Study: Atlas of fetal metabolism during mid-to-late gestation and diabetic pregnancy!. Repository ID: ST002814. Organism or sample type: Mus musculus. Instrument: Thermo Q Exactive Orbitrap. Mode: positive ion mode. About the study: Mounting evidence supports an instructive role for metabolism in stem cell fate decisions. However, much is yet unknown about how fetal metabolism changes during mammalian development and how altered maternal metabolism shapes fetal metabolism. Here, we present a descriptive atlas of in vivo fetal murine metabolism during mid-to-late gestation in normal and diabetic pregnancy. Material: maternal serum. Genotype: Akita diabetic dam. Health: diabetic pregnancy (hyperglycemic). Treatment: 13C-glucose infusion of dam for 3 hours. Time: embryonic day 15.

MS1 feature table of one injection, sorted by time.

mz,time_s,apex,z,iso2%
212.078,857,6.8e3,-,-
118.120,857,6.3e3,-,-
235.117,861,6.3e3,-,-
232.117,861,4.5e3,-,-
225.122,864,5.0e3,-,-
216.123,864,5.0e3,-,-
212.060,868,3.8e4,-,-
212.084,868,3.3e4,-,-
171.088,868,6.6e3,-,-
104.059,868,5.8e3,-,-
274.273,868,5.0e3,-,-
331.001,868,4.3e3,-,-
212.136,871,1.2e4,-,-
207.124,871,5.0e3,-,-
264.158,871,4.7e3,-,-
262.123,871,4.6e3,-,-
212.111,875,7.1e3,-,-
199.997,875,6.1e3,-,-
541.041,875,6.0e3,-,-
174.148,879,4.4e3,-,-
122.081,882,4.4e4,-,-
212.179,882,2.7e4,-,-
354.035,882,8.1e3,-,-
355.943,882,5.4e3,-,-
171.120,882,4.2e3,-,-
212.011,886,4.3e4,-,-
212.127,886,3.8e4,-,-
261.120,886,3.7e4,-,-
284.196,886,1.3e4,-,-
256.983,886,1.2e4,-,-
277.094,886,9.6e3,-,-
274.175,886,7.4e3,-,-
118.052,886,7.0e3,-,-
308.999,886,6.2e3,-,-
104.082,886,5.8e3,-,-
201.123,886,5.3e3,-,-
177.148,886,4.1e3,-,-
311.944,889,1.3e4,-,-
212.053,889,9.3e3,-,-
218.138,889,5.9e3,-,-
412.887,889,5.5e3,-,-
347.965,889,5.2e3,-,-
232.117,889,4.4e3,-,-
277.956,893,1.6e4,-,-
545.996,893,1.1e4,-,-
313.954,893,9.1e3,-,-
352.970,893,8.4e3,-,-
173.080,893,7.4e3,-,-
427.930,893,6.0e3,-,-
334.960,893,5.6e3,-,-
166.097,893,5.2e3,-,-
136.018,893,4.0e3,-,-
145.049,893,3.7e3,-,-
212.175,896,3.4e4,-,-
221.016,896,1.1e4,-,-
257.966,896,1.0e4,-,-
218.935,896,8.5e3,-,-
194.098,896,8.1e3,-,-
313.932,896,5.6e3,-,-
377.923,896,5.4e3,-,-
185.153,896,5.3e3,-,-
112.076,896,5.3e3,-,-
370.980,900,2.4e4,-,-
373.943,900,2.0e4,-,-
151.086,900,4.9e3,-,-
468.853,900,4.4e3,-,-
432.886,903,1.2e4,-,-
414.875,903,6.3e3,-,-
376.936,903,6.1e3,-,-
251.992,903,5.6e3,-,-
300.200,903,4.6e3,-,-
236.112,903,4.2e3,-,-
294.024,907,9.7e3,-,-
346.981,910,4.1e4,1,-
212.086,910,3.2e4,-,-
251.977,910,2.7e4,-,-
275.942,910,6.2e3,-,-
316.990,910,6.2e3,-,-
155.990,910,6.1e3,-,-
91.054,910,4.3e3,-,-
216.159,910,3.9e3,-,-
197.016,914,7.7e4,-,-
351.936,914,5.3e4,1,-
209.068,914,4.9e4,-,-
250.993,914,3.8e4,-,-
375.936,914,3.7e4,-,-
378.899,914,2.9e4,1,-
452.879,914,2.4e4,-,-
173.016,914,1.8e4,-,-
269.004,914,1.6e4,-,-
212.131,914,1.5e4,-,-
240.047,914,1.1e4,-,-
280.983,914,9.2e3,-,-
538.837,914,8.0e3,-,-
223.979,914,6.8e3,-,-
496.868,914,6.2e3,-,-
156.002,914,5.8e3,-,-
180.002,914,5.7e3,-,-
298.958,914,5.4e3,-,-
447.924,914,5.3e3,-,-
572.824,914,5.2e3,-,-
335.944,914,4.8e3,-,-
191.127,914,4.3e3,-,-
445.053,914,4.2e3,-,-
299.956,914,4.2e3,-,-
279.092,914,4.2e3,-,-
471.881,914,3.8e3,-,-
297.959,917,4.7e4,-,-
257.152,917,2.6e4,-,-
233.967,917,1.9e4,-,-
454.867,917,1.2e4,-,-
275.977,917,9.1e3,-,-
476.850,917,7.6e3,-,-
331.943,917,7.6e3,-,-
462.881,917,6.1e3,-,-
195.977,917,5.7e3,-,-
289.933,917,5.4e3,-,-
394.967,917,5.4e3,-,-
390.011,917,4.7e3,-,-
188.091,917,4.7e3,-,-
137.080,917,4.1e3,-,-
215.102,917,4.0e3,-,-
193.094,921,8.8e4,-,-
198.000,921,4.0e4,-,-
274.993,921,3.5e4,-,-
212.053,921,9.3e3,-,-
212.138,921,7.9e3,-,-
199.979,921,7.6e3,-,-
102.013,921,7.1e3,-,-
235.977,921,6.9e3,-,-
390.876,921,6.8e3,-,-
202.107,921,5.6e3,-,-
367.910,921,5.5e3,-,-
335.156,921,4.9e3,-,-
235.080,924,2.7e4,-,-
174.000,924,2.0e4,-,-
212.074,924,1.0e4,-,-
352.919,924,7.4e3,-,-
212.069,924,5.1e3,-,-
203.052,928,2.2e4,-,-
208.088,928,7.3e3,-,-
229.154,928,5.3e3,-,-
353.934,928,4.6e3,-,-
253.966,928,4.0e3,-,-
273.959,932,6.4e4,-,-
438.839,932,1.5e4,-,-
419.891,932,7.2e3,-,-
450.009,932,6.0e3,-,-
168.096,932,5.4e3,-,-
242.157,932,5.1e3,-,-
275.956,932,4.8e3,-,-
202.068,935,3.8e4,-,-
216.047,935,1.1e4,-,-
434.865,935,7.5e3,-,-
356.888,935,5.2e3,-,-
453.879,935,4.4e3,-,-
142.948,939,7.8e4,-,-
374.902,939,4.4e4,-,-
126.052,939,2.3e4,-,-
300.921,939,1.6e4,-,-
178.968,939,9.5e3,-,-
140.959,939,9.1e3,-,-
218.042,939,6.1e3,-,-
83.061,939,4.4e3,-,-
274.943,942,2.1e4,-,-
180.903,942,1.1e4,-,-
215.076,942,9.6e3,-,-
222.945,942,8.8e3,-,-
240.917,942,7.6e3,-,-
138.055,942,4.7e3,-,-
418.891,946,4.1e4,-,-
344.891,946,6.1e3,-,-
239.013,946,4.1e3,-,-
143.039,949,1.4e5,1,-
250.050,949,7.9e4,1,8
219.982,949,4.2e4,-,-
212.063,949,2.9e4,-,-
212.178,949,2.4e4,-,-
162.070,949,1.2e4,-,-
145.018,949,1.2e4,-,-
120.023,949,1.2e4,-,-
536.861,949,1.1e4,-,-
160.901,949,8.1e3,-,-
522.822,949,7.1e3,-,-
118.100,949,6.3e3,-,-
203.071,949,6.0e3,-,-
169.085,949,5.6e3,-,-
272.032,949,5.2e3,-,-
119.039,953,7.7e4,-,-
256.058,953,6.0e4,-,-
195.982,953,3.3e4,-,-
158.165,953,2.4e4,-,-
378.873,953,1.7e4,-,-
159.995,953,1.4e4,-,-
384.904,953,1.3e4,-,-
458.884,953,1.2e4,-,-
142.026,953,1.1e4,-,-
242.906,953,1.1e4,-,-
164.920,953,7.3e3,-,-
375.902,953,7.2e3,-,-
